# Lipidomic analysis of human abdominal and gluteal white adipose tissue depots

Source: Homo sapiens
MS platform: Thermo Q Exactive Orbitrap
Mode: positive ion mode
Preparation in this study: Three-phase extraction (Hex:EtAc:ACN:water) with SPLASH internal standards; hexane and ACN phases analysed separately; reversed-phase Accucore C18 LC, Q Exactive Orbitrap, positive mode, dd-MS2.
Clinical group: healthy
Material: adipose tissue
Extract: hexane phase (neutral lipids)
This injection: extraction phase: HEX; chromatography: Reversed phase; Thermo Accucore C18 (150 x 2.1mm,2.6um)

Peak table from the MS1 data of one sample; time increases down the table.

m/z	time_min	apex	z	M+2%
322.186	4.68	6.6e4	-	-
564.359	4.68	6.2e4	-	-
513.388	4.73	3.4e5	2	-
320.316	4.73	1.7e5	-	-
326.233	4.73	7.5e4	-	-
964.715	4.73	7.1e4	-	-
773.488	4.73	5.6e4	-	-
491.375	4.77	3.4e5	2	-
791.561	4.77	2.1e5	-	-
534.053	4.77	1.6e5	-	-
328.082	4.77	6.6e4	-	-
385.873	4.77	6.5e4	-	-
332.280	4.77	5.9e4	-	-
446.348	4.77	5.8e4	-	-
888.766	4.77	5.8e4	-	-
770.049	4.82	3.1e5	2	-
392.265	4.82	2.2e5	-	-
408.309	4.82	1.3e5	-	-
876.663	4.82	1.2e5	-	-
466.411	4.82	8.1e4	-	-
730.523	4.82	7.6e4	-	-
793.675	4.82	6.3e4	-	-
427.390	4.82	6.1e4	-	-
326.306	4.86	2.1e5	-	-
363.252	4.86	2.0e5	-	-
832.636	4.86	1.5e5	-	-
378.358	4.86	9.4e4	-	-
356.279	4.86	9.1e4	-	-
920.689	4.86	8.6e4	-	-
492.364	4.86	6.7e4	-	-
372.167	4.86	6.3e4	-	-
362.298	4.90	4.2e5	2	-
519.374	4.90	3.6e5	-	-
504.702	4.90	1.5e5	-	-
469.863	4.90	1.2e5	-	-
656.531	4.90	1.1e5	-	-
835.586	4.90	9.3e4	-	-
549.063	4.90	8.6e4	-	-
358.151	4.90	7.2e4	-	-
447.850	4.90	5.8e4	-	-
